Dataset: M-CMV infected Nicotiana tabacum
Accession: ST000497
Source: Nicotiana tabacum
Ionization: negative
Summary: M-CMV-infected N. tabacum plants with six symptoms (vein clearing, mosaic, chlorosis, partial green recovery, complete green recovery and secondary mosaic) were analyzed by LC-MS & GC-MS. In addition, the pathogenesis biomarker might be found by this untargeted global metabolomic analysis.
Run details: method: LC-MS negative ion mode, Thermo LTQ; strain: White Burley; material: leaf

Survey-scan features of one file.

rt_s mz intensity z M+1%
375 893.5 7.1e2 - -
375 857.2 1.3e3 - -
375 941.5 9.1e2 - -
375 900.7 7.2e2 - -
376 264.8 1.7e3 - -
376 191.1 1.4e3 - -
376 897.2 9.2e2 - -
376 292.3 6.7e2 - -
376 250.7 4.9e3 - -
376 160.1 1.8e3 - -
376 392.4 1.7e3 - -
376 303.5 9.8e2 - -
376 326.6 8.1e2 - -
376 203.0 7.7e2 - -
376 321.4 7.2e2 - -
377 104.0 2.8e3 - -
377 484.7 1.4e3 - -
377 209.1 1.2e3 - -
377 244.9 1.1e3 - -
377 308.6 9.6e2 - -
377 310.6 6.8e2 - -
377 242.8 4.4e3 - -
377 264.4 1.8e3 - -
377 370.7 1.5e3 - -
377 188.1 1.4e3 - -
377 312.5 1.2e3 - -
377 286.8 1.2e3 - -
377 644.3 1.0e3 - -
377 210.1 7.2e2 - -
377 324.7 6.8e2 - -
378 440.7 2.8e3 - -
378 272.8 1.8e3 - -
378 282.4 1.4e3 - -
378 468.7 8.5e2 - -
378 498.6 8.2e2 - -
378 252.4 7.5e2 - -
378 356.7 3.6e3 - -
378 334.6 3.3e3 - -
378 456.7 1.0e3 - -
378 524.4 9.9e2 - -
378 278.6 8.8e2 - -
379 384.7 1.1e3 - -
379 396.1 1.0e3 - -
379 500.9 8.5e2 - -
379 352.6 8.1e2 - -
379 212.0 6.9e2 - -
379 386.9 1.1e3 - -
379 378.8 1.0e3 - -
379 364.8 9.5e2 - -
379 222.1 8.6e2 - -
379 436.9 7.1e2 - -
379 434.8 7.1e2 - -
379 325.9 7.1e2 - -
379 196.0 6.7e2 - -
380 350.6 1.3e3 - -
380 348.9 1.0e3 - -
380 412.8 7.0e2 - -
380 250.2 1.5e3 - -
380 313.0 9.3e2 - -
381 127.0 3.3e3 - -
381 206.9 1.5e3 - -
381 320.6 8.7e2 - -
381 314.9 8.3e2 - -
381 266.2 8.1e2 - -
381 454.9 6.8e2 - -
381 144.1 3.9e3 - -
381 395.0 7.7e2 - -
381 261.1 6.9e2 - -
382 296.4 9.1e2 - -
382 220.3 8.1e2 - -
382 242.2 1.0e3 - -
382 321.3 7.1e2 - -
382 383.0 6.8e2 - -
383 355.0 7.0e2 - -
383 170.1 1.1e3 - -
383 258.7 8.6e2 - -
383 328.7 7.2e2 - -
384 111.2 4.1e3 - -
384 130.0 2.8e3 - -
384 266.6 1.1e3 - -
384 231.0 9.4e2 - -
384 176.1 7.9e2 - -
384 308.9 7.8e2 - -
384 217.0 7.3e2 - -
384 312.2 7.1e2 - -
385 236.3 8.3e2 - -
385 156.1 1.7e3 - -
385 192.2 1.1e3 - -
385 325.1 7.1e2 - -
387 146.0 4.7e3 - -
387 164.1 3.9e3 - -
387 228.2 2.4e3 - -
387 206.2 8.8e2 - -
387 86.2 2.8e3 - -
387 266.9 1.3e3 - -
387 250.2 1.3e3 - -
388 317.1 8.0e2 - -
388 110.1 7.8e2 - -
390 366.8 7.4e2 - -
391 222.0 7.9e2 - -
